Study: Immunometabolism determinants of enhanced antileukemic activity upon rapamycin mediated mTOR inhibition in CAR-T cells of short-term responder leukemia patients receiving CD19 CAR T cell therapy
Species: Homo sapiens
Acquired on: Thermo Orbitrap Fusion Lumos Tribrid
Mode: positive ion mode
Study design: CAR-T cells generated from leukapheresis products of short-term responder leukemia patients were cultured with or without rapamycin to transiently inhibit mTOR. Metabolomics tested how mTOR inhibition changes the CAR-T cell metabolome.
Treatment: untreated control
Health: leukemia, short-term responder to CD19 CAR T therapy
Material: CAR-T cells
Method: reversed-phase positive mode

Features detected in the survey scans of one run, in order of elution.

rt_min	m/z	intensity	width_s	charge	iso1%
7.38	138.9860	3.7e5	20	-	-
7.41	293.1216	3.5e5	29	1	24
7.42	328.1391	3.3e5	30	-	-
7.43	330.1458	2.1e6	32	-	-
7.43	225.0431	5.4e5	245	-	-
7.43	351.1243	4.0e5	27	-	-
7.44	118.0862	1.5e6	6	-	-
7.44	375.0953	5.1e5	266	-	-
7.47	123.0804	4.3e5	8	-	-
7.49	144.9611	1.1e6	168	-	-
7.49	115.9700	3.2e5	5	-	-
7.50	126.9505	4.5e5	9	-	-
7.55	113.9636	1.1e6	2	-	-
7.55	140.9820	3.1e5	8	-	-
7.57	125.9862	8.2e5	18	-	-
7.57	115.9700	3.3e5	15	-	-
7.60	137.1325	6.8e5	7	-	-
7.60	128.0192	3.8e5	6	-	-
7.62	113.9637	1.4e6	4	-	-
7.62	123.0804	4.4e5	3	-	-
7.66	125.9862	7.7e5	8	-	-
7.67	102.9702	7.3e5	4	-	-
7.70	137.1325	6.3e5	6	-	-
7.70	126.9505	4.6e5	23	-	-
7.75	137.1325	6.0e5	5	-	-
7.75	140.9820	3.1e5	2	-	-
7.76	125.9862	7.6e5	4	-	-
7.77	102.9702	6.8e5	4	-	-
7.77	107.9504	4.7e5	2	-	-
7.78	153.1274	1.1e6	8	-	-
7.78	128.0192	4.5e5	7	-	-
7.79	113.9639	1.4e6	6	-	-
7.82	136.9532	5.0e5	12	-	-
7.84	102.9702	6.5e5	5	-	-
7.84	140.9821	3.7e5	7	-	-
7.87	143.9590	3.0e5	27	-	-
7.88	113.9637	1.5e6	9	-	-
7.90	153.1274	1.1e6	4	-	-
7.90	125.9862	8.3e5	7	-	-
7.90	102.9703	5.1e5	14	-	-
7.93	137.1325	6.1e5	9	-	-
7.94	123.0804	4.1e5	19	-	-
7.96	128.9507	6.9e5	60	-	-
7.96	128.0192	5.4e5	18	-	-
7.97	125.9862	8.7e5	4	-	-
7.98	118.0862	1.6e6	37	1	7
7.98	152.0473	6.4e5	226	1	8
7.98	137.9869	6.0e5	32	-	-
7.99	137.1325	5.8e5	5	-	-
8.05	113.9638	2.1e6	4	-	-
8.05	118.9426	7.8e5	5	-	-
8.05	137.1325	5.5e5	5	-	-
8.05	467.8008	3.5e5	3	1	14
8.07	138.9860	5.9e5	23	-	-
8.08	123.0804	4.7e5	10	-	-
8.09	113.9637	2.0e6	7	-	-
8.09	110.0087	3.8e5	120	1	15
8.10	118.0862	1.4e6	12	-	-
8.10	130.9664	5.9e5	7	-	-
8.10	140.9821	4.8e5	15	-	-
8.15	137.1325	5.0e5	12	-	-
8.17	135.9454	4.9e5	9	-	-
8.21	132.0036	3.6e5	23	-	-
8.23	122.0193	3.0e5	57	-	-
8.24	138.9860	6.5e5	27	-	-
8.25	140.9821	5.1e5	9	-	-
8.29	128.9508	1.0e6	32	-	-
8.30	123.0804	1.4e6	12	1	9
8.30	194.1176	9.7e5	45	-	-
8.30	236.9388	7.7e5	83	-	-
8.30	132.0036	4.2e5	6	-	-
8.30	128.0192	3.5e5	4	-	-
8.31	182.9852	1.4e6	66	-	-
8.33	130.0079	3.6e5	33	-	-
8.35	137.1325	4.4e5	4	-	-
8.36	125.9862	8.6e5	4	-	-
8.36	141.9787	5.3e5	81	-	-
8.36	217.9596	4.7e5	75	-	-
8.37	118.0862	1.6e6	49	-	-
8.37	167.9771	1.3e6	73	-	-
8.37	137.9870	8.2e5	65	-	-
8.37	130.9664	6.1e5	20	-	-
8.37	140.9821	5.3e5	25	-	-
8.37	132.0036	4.2e5	8	-	-
8.37	156.9660	4.2e5	83	-	-
8.37	151.0353	3.5e5	67	-	-
8.41	125.9862	7.6e5	9	-	-
8.41	130.0079	3.7e5	9	-	-
8.42	150.0142	3.3e5	70	-	-
8.49	116.9662	6.3e5	6	-	-
8.49	176.9720	3.5e5	114	-	-
8.50	122.0963	5.3e5	3	-	-
8.51	132.0036	4.1e5	6	-	-
8.51	130.0079	3.5e5	10	-	-
8.56	178.1227	1.4e6	22	1	12
8.56	128.9507	9.2e5	6	-	-
8.56	122.0964	7.0e5	4	-	-
8.57	158.0029	8.3e5	72	-	-
8.57	125.9862	7.2e5	4	-	-
8.60	125.9862	7.9e5	7	-	-
8.61	138.9860	5.8e5	33	-	-
8.64	128.9507	9.0e5	4	-	-
8.68	130.9664	5.5e5	4	-	-
8.69	130.0079	3.5e5	3	-	-
8.70	116.9661	4.0e5	3	-	-
8.71	434.1226	5.3e5	5	1	24
8.71	132.0035	3.9e5	4	-	-
8.73	130.0079	3.6e5	23	-	-
8.75	232.1545	5.0e5	6	1	13
8.76	123.0804	4.6e5	6	-	-
8.78	125.9862	7.8e5	3	-	-
8.78	132.0035	3.5e5	4	-	-
8.79	128.9507	9.1e5	23	1	3
8.80	130.9664	5.6e5	11	-	-
8.84	132.0036	3.8e5	11	-	-
8.86	329.1424	1.1e6	5	1	15
8.87	125.9862	8.0e5	7	1	4
8.89	123.0997	7.3e5	7	1	5
8.90	220.1181	2.1e6	5	1	9
8.90	242.1000	3.6e5	4	1	10
8.92	354.5789	4.7e5	7	2	24
8.92	708.1500	3.9e5	6	1	33
8.95	138.0914	9.1e5	13	-	-
8.95	123.0997	6.2e5	4	-	-
8.96	130.9664	4.9e5	6	-	-
8.98	247.1666	9.4e5	10	1	13
8.99	125.9862	7.6e5	10	-	-
9.00	130.9664	5.1e5	7	-	-
9.03	199.9879	4.1e5	38	-	-
9.03	140.9821	3.5e5	5	-	-
9.03	167.0128	3.3e5	46	-	-
9.06	113.9637	2.2e6	4	-	-
9.10	232.0590	6.5e5	9	-	-
9.10	373.1732	6.1e5	5	-	-
9.10	216.0813	3.1e5	9	-	-
9.11	137.0463	7.3e5	7	-	-
9.11	252.0270	4.0e5	6	-	-
9.11	394.0513	3.7e5	7	-	-
9.11	157.0835	3.0e5	7	-	-
9.12	329.1213	2.1e6	5	-	-
9.12	510.1525	1.9e6	4	1	8
9.12	361.0831	9.2e5	5	-	-
9.12	304.0870	6.8e5	5	-	-
9.12	140.0682	5.5e5	5	-	-
9.12	342.1069	4.9e5	5	-	-
9.12	479.2105	4.9e5	4	-	-
9.12	146.0600	4.7e5	4	-	-
9.12	494.1848	4.5e5	4	-	-
9.12	409.1375	4.1e5	5	-	-
9.12	259.0936	4.0e5	5	-	-
9.12	134.0714	3.8e5	4	-	-
9.12	500.1572	3.7e5	4	-	-
9.12	348.1241	3.5e5	5	-	-
9.12	313.0818	3.5e5	5	-	-
9.12	366.0945	3.0e5	4	-	-
9.13	252.0023	1.6e6	8	-	-
9.13	248.0978	1.2e6	4	-	-
9.13	357.0714	1.0e6	5	-	-
9.13	356.0796	6.8e5	5	-	-
9.13	181.0642	5.5e5	5	-	-
9.13	357.0871	4.9e5	4	-	-
9.13	363.0783	3.8e5	5	-	-
9.13	302.1964	3.5e5	5	-	-
9.13	223.0490	3.5e5	8	-	-
9.13	289.0346	3.2e5	6	-	-
9.13	360.0803	3.2e5	5	-	-
9.13	286.0764	3.1e5	5	-	-
9.14	172.0588	1.8e6	6	-	-
9.14	293.0291	8.3e5	8	-	-
9.14	188.0300	7.7e5	7	-	-
9.14	125.5383	5.3e5	7	-	-
9.14	365.0937	5.3e5	6	-	-
9.14	224.0074	3.5e5	7	-	-
9.15	256.0391	1.1e6	8	-	-
9.15	265.0339	5.3e5	7	-	-
9.15	261.0180	3.6e5	9	-	-
9.15	274.0496	3.0e5	9	-	-
9.16	238.0763	4.2e5	9	-	-
9.21	128.9507	7.8e5	17	-	-
9.21	138.0913	6.8e5	10	-	-
9.22	144.9822	2.1e6	30	-	-
9.23	217.1047	1.4e6	13	1	10
9.24	240.1807	9.5e5	10	1	10
9.25	195.1227	1.9e6	13	-	-
9.29	243.1829	4.7e5	5	2	38
9.30	125.9862	6.9e5	7	-	-
9.30	123.0997	4.4e5	5	-	-
9.32	190.9931	1.6e6	107	-	-
9.32	222.1490	3.1e5	10	-	-
9.33	113.9637	2.0e6	7	-	-
9.33	136.0618	1.3e6	5	1	6
9.40	196.1332	2.0e6	4	1	11
9.40	125.9862	6.9e5	14	-	-
9.41	145.0352	7.8e5	109	-	-
9.41	236.9388	5.5e5	111	-	-
9.41	123.0403	3.2e5	50	-	-
9.43	138.0913	6.6e5	5	-	-
9.43	130.9664	5.0e5	7	-	-
9.43	498.2684	3.1e5	4	-	-
9.44	113.9637	2.1e6	5	-	-
